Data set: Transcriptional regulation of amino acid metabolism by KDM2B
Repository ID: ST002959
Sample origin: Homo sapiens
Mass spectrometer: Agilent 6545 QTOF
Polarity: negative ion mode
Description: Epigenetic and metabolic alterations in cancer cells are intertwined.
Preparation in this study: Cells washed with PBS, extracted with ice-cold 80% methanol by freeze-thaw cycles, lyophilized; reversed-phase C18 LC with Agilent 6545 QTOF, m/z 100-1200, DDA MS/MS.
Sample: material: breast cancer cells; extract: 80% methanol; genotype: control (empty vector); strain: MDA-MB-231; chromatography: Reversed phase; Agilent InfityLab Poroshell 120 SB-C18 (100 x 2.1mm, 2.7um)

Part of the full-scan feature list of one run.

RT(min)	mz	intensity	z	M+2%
9.19	283.021	5.8e4	1	-
9.19	289.129	5.6e4	-	-
9.20	247.000	2.7e5	-	-
9.20	202.038	5.4e4	-	-
9.20	478.244	5.0e4	1	27
9.20	265.032	4.9e4	-	-
9.20	188.997	4.9e4	-	-
9.22	513.155	6.9e4	-	-
9.23	293.007	1.1e5	-	-
9.23	231.006	9.0e4	-	-
9.23	1078.047	5.7e4	2	-
9.23	186.998	5.6e4	-	-
9.24	173.081	1.2e5	-	-
9.24	286.996	9.9e4	-	-
9.24	245.103	5.6e4	-	-
9.25	379.097	3.2e5	1	-
9.25	269.006	6.5e4	-	-
9.26	144.991	1.5e5	-	-
9.26	256.155	5.3e4	-	-
9.27	259.118	5.4e4	-	-
9.27	379.588	4.3e4	-	-
9.29	188.997	4.8e4	-	-
9.30	779.429	5.9e4	1	10
9.30	387.010	4.2e4	-	-
9.30	206.033	3.7e4	-	-
9.31	601.299	4.0e4	1	-
9.33	640.177	3.3e5	1	10
9.34	107.014	6.0e4	-	-
9.35	164.926	7.5e4	-	-
9.37	513.155	9.4e4	1	-
9.37	188.932	5.2e4	-	-
9.38	258.171	7.2e4	-	-
9.38	371.060	3.9e4	-	-
9.39	283.000	5.4e4	-	-
9.39	265.010	5.2e4	-	-
9.41	754.851	5.5e4	2	-
9.42	419.090	3.8e4	-	-
9.43	228.990	1.8e5	-	-
9.43	257.005	6.5e4	-	-
9.43	185.081	3.9e4	-	-
9.44	212.978	2.2e5	-	-
9.44	130.991	1.0e5	-	-
9.44	234.045	6.6e4	-	-
9.44	265.032	4.6e4	-	-
9.45	283.021	6.3e4	-	-
9.45	521.261	3.8e4	1	-
9.46	364.188	3.1e5	1	2
9.46	200.128	1.3e5	-	-
9.46	315.145	6.2e4	1	-
9.47	1051.528	1.2e5	2	-
9.48	493.267	5.0e4	1	-
9.48	281.006	4.5e4	-	-
9.49	387.010	4.1e4	-	-
9.50	371.060	4.1e4	-	-
9.51	406.198	3.6e4	1	-
9.52	343.089	1.6e5	1	34
9.52	609.258	1.2e5	2	-
9.52	206.988	9.0e4	-	-
9.52	164.926	8.3e4	-	-
9.52	375.100	6.4e4	1	-
9.52	188.997	4.9e4	-	-
9.52	142.989	4.6e4	-	-
9.53	209.003	1.8e5	-	-
9.53	176.997	1.5e5	-	-
9.56	371.015	5.2e4	-	-
9.57	513.156	7.8e4	1	-
9.57	258.171	6.8e4	-	-
9.57	234.045	6.5e4	-	-
9.58	229.134	2.7e5	1	-
9.58	373.084	9.7e4	1	-
9.58	451.025	4.7e4	1	-
9.58	379.097	1.1e5	1	-
9.58	387.078	8.3e4	1	-
9.60	191.034	5.6e4	-	-
9.62	334.998	6.3e4	-	-
9.63	405.001	4.4e4	-	-
9.64	289.012	7.9e4	-	-
9.64	361.151	5.3e4	1	-
9.64	271.119	4.5e4	1	-
9.64	317.124	3.6e4	-	-
9.68	294.982	4.7e4	-	-
9.69	257.139	7.3e4	-	-
9.70	243.124	1.3e5	1	-
9.71	130.991	9.3e4	-	-
9.71	866.854	3.4e4	-	-
9.72	164.835	9.3e4	-	-
9.72	397.031	3.6e4	-	-
9.73	477.273	2.7e5	1	-
9.73	164.926	8.5e4	-	-
9.73	285.016	6.1e4	-	-
9.75	241.010	3.1e5	-	-
9.75	511.133	6.2e4	1	-
9.76	117.018	1.3e5	-	-
9.76	333.018	1.2e5	-	-
9.76	356.255	4.0e4	-	-
9.77	265.010	5.5e4	-	-
9.77	201.932	3.6e4	-	-
9.78	891.464	6.9e4	2	-
9.78	914.466	4.7e4	2	-
9.79	317.006	8.1e4	-	-
9.79	408.124	4.1e4	-	-
9.80	231.050	1.1e5	-	-
9.80	256.155	7.6e4	-	-
9.80	324.993	5.8e4	-	-
9.80	371.015	5.8e4	-	-
9.81	885.864	4.9e4	2	-
9.81	701.375	3.8e4	1	-
9.81	245.139	3.7e4	-	-
9.84	229.108	4.3e4	-	-
9.86	333.092	3.0e5	1	-
9.86	297.036	4.2e4	-	-
9.87	299.016	6.0e4	-	-
9.88	319.002	1.4e5	-	-
9.88	285.000	5.1e4	-	-
9.88	336.193	5.0e4	-	-
9.88	266.990	3.8e4	-	-
9.90	553.272	3.1e5	1	6
9.90	231.123	2.4e5	-	-
9.90	223.019	1.3e5	1	-
9.90	173.044	8.4e4	-	-
9.90	237.035	6.7e4	-	-
9.90	142.990	4.4e4	-	-
9.90	145.086	1.6e5	-	-
9.90	281.006	5.2e4	-	-
9.90	213.113	4.9e4	1	-
9.91	164.835	9.0e4	-	-
9.91	200.997	3.9e4	-	-
9.93	201.932	3.5e4	-	-
9.94	238.037	3.7e4	-	-
9.96	125.096	6.7e4	-	-
9.96	324.993	5.9e4	-	-
9.96	766.406	6.7e4	2	-
9.99	93.006	8.0e4	-	-
10.01	421.036	1.7e5	1	-
10.01	381.019	1.0e5	-	-
10.01	375.029	7.2e4	-	-
10.01	269.042	6.3e4	-	-
10.02	825.921	7.9e4	2	-
10.02	191.034	6.1e4	-	-
10.03	245.001	1.4e5	-	-
10.03	334.998	6.7e4	-	-
10.03	310.002	4.7e4	-	-
10.04	237.077	1.7e5	-	-
10.04	245.139	4.2e4	-	-
10.05	345.038	3.8e4	-	-
10.07	243.006	4.4e4	-	-
10.08	466.165	5.1e4	1	-
10.08	287.031	9.4e4	-	-
10.09	605.332	3.6e4	1	-
10.10	315.027	8.8e4	-	-
10.10	203.128	6.5e4	-	-
10.10	269.006	5.4e4	-	-
10.11	117.018	1.3e5	-	-
10.13	171.101	3.2e5	1	-
10.13	201.932	3.4e4	-	-
10.14	257.139	9.4e4	-	-
10.14	286.996	8.3e4	-	-
10.14	331.022	6.9e4	-	-
10.14	259.118	6.7e4	-	-
10.15	161.045	6.2e4	-	-
10.15	803.841	3.4e4	2	-
10.16	490.088	1.1e5	1	43
10.16	476.093	1.0e5	-	-
10.16	377.044	4.0e4	-	-
10.16	206.017	3.5e4	-	-
10.17	279.008	2.3e5	-	-
10.17	170.986	6.8e4	-	-
10.17	345.018	3.8e4	-	-
10.17	409.014	3.8e4	-	-
10.17	433.032	3.7e4	-	-
10.20	255.026	1.7e5	-	-
10.20	287.032	9.4e4	-	-
10.20	390.240	7.2e4	1	-
10.20	479.167	6.7e4	1	-
10.20	901.439	5.6e4	2	-
10.20	429.020	3.6e4	-	-
10.21	117.018	1.2e5	-	-
10.21	229.144	3.4e4	-	-
10.22	461.167	4.7e4	1	-
10.23	243.124	3.3e5	1	-
10.23	194.045	1.8e5	-	-
10.25	257.139	1.5e5	1	-
10.25	301.012	1.2e5	-	-
10.26	387.010	4.1e4	-	-
10.27	299.150	3.6e4	1	-
10.29	245.103	4.0e4	-	-
10.32	645.137	4.0e4	1	-
10.32	215.092	3.5e4	-	-
10.33	268.986	1.1e5	-	-
10.33	433.032	3.7e4	-	-
10.33	349.013	9.2e4	-	-
10.33	345.018	3.4e4	-	-
10.34	267.091	1.0e5	-	-
10.34	297.036	4.1e4	-	-
10.37	253.010	8.7e4	-	-
10.38	265.010	7.9e4	-	-
10.41	1172.595	8.7e4	2	-
10.41	331.002	6.5e4	-	-
10.41	447.012	3.9e4	1	-
10.43	229.108	7.1e4	-	-
